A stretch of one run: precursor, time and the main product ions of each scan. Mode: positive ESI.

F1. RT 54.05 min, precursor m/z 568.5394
strong (>30%): 508.425 510.567 550.600 551.598
medium (5-30%): 184.072 226.048 255.319 301.345 340.392 341.391 384.431 422.200 426.418 454.243 492.566 509.307 512.486 519.596 524.230 524.962 532.504 533.560 536.582 538.561 539.465 540.755 549.748 559.394

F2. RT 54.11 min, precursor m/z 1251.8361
strong (>30%): 364.083 705.538 756.730 815.689 855.765 948.809 953.852 960.827 969.714 1192.494 1194.204 1233.926
medium (5-30%): 262.011 410.095 534.370 546.859 568.710 601.373 643.546 651.606 772.620 779.564 916.964 1068.922 1218.965 1220.097 1235.132 1248.399

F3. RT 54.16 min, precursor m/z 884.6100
strong (>30%): 602.267 605.616 629.779 699.829 713.623 768.688 825.903 826.795 866.937
medium (5-30%): 310.081 340.204 356.080 498.443 505.515 546.485 603.512 620.639 628.606 630.398 742.979 767.902 779.448 806.939 812.177 824.858 836.077 850.810 867.802

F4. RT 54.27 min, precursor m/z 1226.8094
strong (>30%): 783.507 989.715 1007.628 1045.692 1063.779
medium (5-30%): 259.284 494.474 729.909 745.297 787.726 801.568 839.517 841.647 843.709 844.383 895.582 897.710 899.785 911.867 951.600 967.538 1023.738 1079.876 1101.860 1119.779 1175.978 1191.902 1209.427

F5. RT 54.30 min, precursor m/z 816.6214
strong (>30%): 631.691
medium (5-30%): 184.044 629.658 630.680 798.805
weak (<5%): 184.900 478.479 562.566 603.550 756.667 758.065 758.736 799.796

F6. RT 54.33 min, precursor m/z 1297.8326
strong (>30%): 643.459 732.673 758.704 1007.047 1196.947 1280.332
medium (5-30%): 269.741 279.257 323.865 411.380 478.407 566.592 680.863 682.788 718.580 772.009 825.547 932.567 982.059 988.273 1056.463 1077.460 1109.293 1116.106 1207.353 1221.804 1238.973 1295.543

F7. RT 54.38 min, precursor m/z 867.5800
strong (>30%): 735.669 736.663 849.789
medium (5-30%): 504.553 578.604 583.573 585.548 588.943 597.528 604.580 605.656 606.770 607.780 681.723 682.730 734.714 737.647 752.607 782.717 807.699 808.851 814.702 823.889 859.359
weak (<5%): 189.144 196.063 608.785 743.874

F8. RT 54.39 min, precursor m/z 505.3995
strong (>30%): 487.504
medium (5-30%): 184.184 237.167 267.248 371.402 445.468 446.468 447.664 448.542 449.513 451.423 488.512 497.138
weak (<5%): 137.179 169.217 185.117 193.149 221.186 236.166 251.247 266.322 297.350 332.070 386.432 414.340 418.450 476.450 496.517

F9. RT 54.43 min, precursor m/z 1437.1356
strong (>30%): 706.660 732.649 915.751
medium (5-30%): 705.716 720.647 733.625 746.679 889.785 916.742
weak (<5%): 704.740 707.427 734.698 747.741 791.810 856.744 917.656 1379.231

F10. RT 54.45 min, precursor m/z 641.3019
strong (>30%): 267.197 624.227
medium (5-30%): 339.978
weak (<5%): 249.190 622.203 622.977 625.145

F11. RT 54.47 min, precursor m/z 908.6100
strong (>30%): 584.686
medium (5-30%): 431.289 566.716 746.536 848.727 890.926
weak (<5%): 312.279 323.183 341.318 430.345 445.296 479.695 503.365 548.542 549.909 629.725 631.792 670.604 723.921 732.546 733.396 741.879 775.161 790.821 819.903 853.617 872.723 891.614

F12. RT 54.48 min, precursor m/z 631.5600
strong (>30%): 341.314 342.295 343.314
medium (5-30%): 272.180 293.311
weak (<5%): 205.170 206.165 265.266 268.248 271.218 273.330 275.268 321.300 340.372 345.285 346.313 347.378 349.419 396.273 397.275 530.623 557.660 613.640

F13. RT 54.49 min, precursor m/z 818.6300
strong (>30%): 633.634 732.756 800.752
medium (5-30%): 184.121 435.671 508.391 562.432 592.614 605.819 606.835 619.658 629.648 631.710 632.684 635.601 685.366 704.821 731.676 733.753 758.560 759.650 760.604 772.740 783.038 786.707 801.748 807.342
weak (<5%): 558.532

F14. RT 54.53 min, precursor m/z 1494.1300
strong (>30%): 732.695 733.674 734.659 735.682 759.702 760.659 761.654
medium (5-30%): 736.642 746.750 747.734 748.687 749.730 758.791 762.702 773.656 774.716 775.761 916.742 943.871 944.831 1434.238 1435.158
weak (<5%): 772.746 819.800 917.727 918.815 941.994 942.867

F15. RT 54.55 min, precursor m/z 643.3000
strong (>30%): 267.248 626.244
medium (5-30%): 268.331 342.072
weak (<5%): 249.314 340.159 341.162 569.802 624.944 626.875

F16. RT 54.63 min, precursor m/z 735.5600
strong (>30%): 184.074 185.077
medium (5-30%): 186.078
weak (<5%): 125.000 187.081

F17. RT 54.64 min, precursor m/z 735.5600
strong (>30%): 184.002 185.005
medium (5-30%): 186.003
weak (<5%): 186.971

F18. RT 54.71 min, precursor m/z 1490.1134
strong (>30%): 732.639 758.653
medium (5-30%): 746.680 759.632 772.682 941.779 1431.181
weak (<5%): 733.529 817.753 843.818 882.696 915.723

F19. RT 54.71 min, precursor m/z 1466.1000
strong (>30%): 732.682 733.669 734.657
medium (5-30%): 706.675 707.648 746.682 747.661 748.643 759.662 916.771 1407.216
weak (<5%): 708.767 721.690 735.331 758.602 760.686 773.731 817.736 818.858 819.906 915.675 917.798 1406.201

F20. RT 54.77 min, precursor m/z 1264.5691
strong (>30%): 556.436 758.548 759.598 811.764 973.902 1247.313
medium (5-30%): 418.745 507.455 516.972 519.563 552.951 715.428 733.656 770.561 772.684 855.373 897.785 938.008 945.803 946.464 953.370 959.535 1022.172 1098.552 1118.113 1178.508 1222.755 1256.099

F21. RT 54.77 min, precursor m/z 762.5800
strong (>30%): 184.074
medium (5-30%): 185.077 186.078
weak (<5%): 104.107 125.000 187.081

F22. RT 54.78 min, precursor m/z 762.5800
strong (>30%): 184.031
medium (5-30%): 184.990 186.039 187.028
weak (<5%): 577.627 579.581 621.595 703.571 719.676 744.710

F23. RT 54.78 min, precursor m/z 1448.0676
strong (>30%): 717.715 732.598 915.698
medium (5-30%): 690.682 691.809 716.655 730.994 733.562 746.724 758.702 759.773 1390.070
weak (<5%): 514.516 699.539 704.780 705.670 744.672 745.499 747.615 773.774 845.030 916.766 938.295 1194.972 1231.564 1266.476 1443.318

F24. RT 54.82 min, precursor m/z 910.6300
strong (>30%): 283.150 651.635 892.781
medium (5-30%): 237.103 307.164 341.400 431.166 450.177 526.783 555.527 578.633 585.708 586.715 603.736 605.777 608.429 629.726 650.740 652.988 669.907 675.750 747.821 769.770 793.332 812.731 851.860 864.810 893.692

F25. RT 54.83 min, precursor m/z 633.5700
strong (>30%): 291.236 292.257 347.307 348.310 349.307 559.673
medium (5-30%): 135.073 136.126 151.099 177.127 190.082 191.225 193.208 205.110 249.179 250.147 267.158 273.314 274.229 293.341 330.378 342.401 343.392 541.642 558.719 576.846 577.699 615.539

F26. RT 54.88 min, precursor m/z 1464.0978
strong (>30%): 732.664
medium (5-30%): 706.648 746.671 758.687
weak (<5%): 705.693 720.803 733.614 759.705 772.848 817.795 856.674 915.835 941.845 942.845 1405.198

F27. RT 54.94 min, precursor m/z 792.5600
strong (>30%): 607.656
medium (5-30%): 183.987 605.637 606.692
weak (<5%): 608.548 733.559

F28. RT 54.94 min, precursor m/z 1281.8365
strong (>30%): 758.805
medium (5-30%): 361.313 388.218 522.280 524.673 666.952 702.465 811.120 985.210 991.069 1222.048 1226.240 1264.062
weak (<5%): 297.807 402.836 479.938 498.771 678.024 700.033 710.937 760.808 862.823 1016.631 1152.323 1179.440 1226.931 1236.829 1260.983

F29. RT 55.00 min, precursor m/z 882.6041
strong (>30%): 308.165 520.418 822.596 864.823
medium (5-30%): 424.405 476.335 479.190 480.153 488.757 504.462 544.494 575.712 603.664 605.844 611.790 616.431 622.746 628.622 642.621 654.782 664.701 697.913 784.904 808.830 823.717 824.847 850.899 866.047

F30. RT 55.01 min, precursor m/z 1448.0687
strong (>30%): 690.629 716.760 732.690 758.653
medium (5-30%): 704.745 714.723 715.766 730.806 733.680 734.787 746.753 772.885 1389.310
weak (<5%): 349.253 399.765 707.714 718.634 720.761 740.653 759.314 775.669 812.688 873.795 898.896 941.890 950.688 1422.555 1430.428

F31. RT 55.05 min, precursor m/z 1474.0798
strong (>30%): 715.766 716.776 758.666
medium (5-30%): 714.773 730.578 732.736 742.637 759.842 760.704 772.717 941.920 1408.884 1414.162
weak (<5%): 380.297 412.342 717.654 728.743 741.768 754.855 766.947 771.730 773.808 898.801 954.789 1248.180 1334.285 1374.550 1426.510

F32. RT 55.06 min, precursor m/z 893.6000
strong (>30%): 762.702
medium (5-30%): 633.644 748.713 760.781 761.682 835.719 875.946
weak (<5%): 294.306 312.714 446.411 490.235 553.643 555.438 578.520 584.417 585.453 604.497 605.512 608.533 614.531 631.615 632.565 653.574 703.593 708.678 834.657 857.773 875.248

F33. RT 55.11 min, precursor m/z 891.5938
strong (>30%): 760.689
medium (5-30%): 631.669 759.681
weak (<5%): 607.442 632.831 706.761 758.702 873.894

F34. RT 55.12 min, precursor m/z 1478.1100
strong (>30%): 720.636 758.640
medium (5-30%): 732.744 734.664 746.676 759.661 772.754 941.838 1419.175
weak (<5%): 716.667 717.782 718.683 719.668 721.643 733.777 744.763 745.718 760.706 773.612 843.953 903.719 942.882 943.831

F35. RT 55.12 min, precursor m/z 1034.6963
strong (>30%): 264.269
medium (5-30%): 252.269 282.280
weak (<5%): 91.039 95.086 97.029 127.039 145.050 236.237 266.285 284.295 292.300 530.530 532.546 548.541

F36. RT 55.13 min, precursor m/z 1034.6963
strong (>30%): 264.295 530.635 548.615 872.755
medium (5-30%): 532.642 710.711
weak (<5%): 252.293 265.097 282.306 284.306 518.606 529.869 531.278 549.252 873.752

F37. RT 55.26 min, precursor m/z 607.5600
strong (>30%): 551.397
medium (5-30%): 265.262 266.236 267.318 495.311
weak (<5%): 247.291 249.248 250.255 268.246 321.273 322.297 323.379 532.647 533.694 552.125 589.641

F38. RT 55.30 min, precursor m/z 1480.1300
strong (>30%): 720.668 721.649 758.669 759.684 760.680
medium (5-30%): 722.642 734.650 735.693 772.687 773.714 774.689 904.742 942.751 1420.249 1421.283
weak (<5%): 732.719 733.640 736.647 746.754 747.800 748.750 761.619 844.690 845.730 903.651 905.707 941.722 943.794

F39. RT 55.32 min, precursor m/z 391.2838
strong (>30%): 113.082 148.970 279.087
medium (5-30%): 71.081 166.964 261.092 373.417
weak (<5%): 109.147 121.099 163.140 191.192 205.110 233.176 251.004 275.232 289.242 331.311 374.299

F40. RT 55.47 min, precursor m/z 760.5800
strong (>30%): 184.090 185.090
medium (5-30%): 186.078
weak (<5%): 505.461

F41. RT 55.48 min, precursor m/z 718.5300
strong (>30%): 577.575
medium (5-30%): 184.038 575.623 576.633
weak (<5%): 185.034 578.233

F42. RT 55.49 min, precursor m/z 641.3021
strong (>30%): 267.295 585.443 624.292
medium (5-30%): 340.141 584.379 622.944
weak (<5%): 151.169 197.186 373.459 421.325 476.414 477.541 528.420 529.497 586.382 596.557 622.102 625.291

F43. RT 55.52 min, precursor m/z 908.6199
strong (>30%): 281.165 341.068 371.382 393.705 449.860 594.687 620.084 631.930 637.767 640.629 650.243 746.784 766.399 779.831 801.963 831.948 890.842 891.731
medium (5-30%): 390.372 502.390 507.373 606.087 677.785 759.725 849.674 856.087 874.290 880.796

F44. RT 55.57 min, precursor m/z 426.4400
strong (>30%): 396.489 408.452 409.418
medium (5-30%): 213.136 259.145 296.322 348.298 366.360 369.845 383.231 391.331
weak (<5%): 123.014 185.048 201.030 223.231 268.316 283.121 286.262 293.186 323.223 329.792 334.340 339.411 351.250 367.440 382.415 394.927 402.003

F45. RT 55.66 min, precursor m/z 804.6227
strong (>30%): 184.016 605.676 619.629 745.580
medium (5-30%): 618.655 621.714 746.618 786.748 787.717
weak (<5%): 184.859 422.410 465.509 466.462 468.328 502.548 540.456 601.728 610.527 617.720 620.256 663.376 707.027 717.746 744.837 761.698 768.945 774.142

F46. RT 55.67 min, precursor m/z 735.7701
strong (>30%): 184.073 368.389 369.392
medium (5-30%): 185.077 186.078 605.519
weak (<5%): 118.837 184.199 187.082 231.031 429.734 683.421

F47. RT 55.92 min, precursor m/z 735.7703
strong (>30%): 184.073 368.389
medium (5-30%): 185.077 186.078
weak (<5%): 125.000 187.081 645.520

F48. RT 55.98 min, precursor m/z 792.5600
strong (>30%): 184.074 264.269
medium (5-30%): 607.557 651.535
weak (<5%): 93.070 95.086 107.086 109.101 121.102 124.999 131.086 252.269 282.280 605.561 614.624 630.629 694.507

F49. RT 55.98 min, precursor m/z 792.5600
strong (>30%): 607.630 651.612
medium (5-30%): 184.046 605.620 606.719 612.710
weak (<5%): 264.277 608.312 614.716 630.719 652.220 694.594 733.609 774.743

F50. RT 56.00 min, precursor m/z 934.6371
strong (>30%): 577.634 916.663
medium (5-30%): 245.971 328.109 343.364 356.198 358.167 374.187 386.215 500.385 603.598 605.646 610.675 625.662 657.669 758.904 769.633 809.952 817.824 860.695 865.883 874.748 875.678 876.884 893.724 899.364 900.096 917.602

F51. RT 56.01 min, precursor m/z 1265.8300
strong (>30%): 520.448 632.386 703.598 742.947 746.914 758.682 759.841 760.637 784.915 785.638 858.076 967.732 1223.032 1223.705
medium (5-30%): 241.231 296.184 337.749 464.770 501.322 540.497 812.963 847.849 955.195 967.109 1008.499 1062.925 1117.137 1187.446

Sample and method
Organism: Homo sapiens
Mass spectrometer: LTQ Orbitrap Velos
Sample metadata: material: primary human airway epithelial cells; method: lipidomics, positive mode, LC-MS/MS, LTQ Orbitrap Velos; time: 36 h; extract: MPLEx chloroform/methanol, lipid phase; treatment: mock infection
Dataset: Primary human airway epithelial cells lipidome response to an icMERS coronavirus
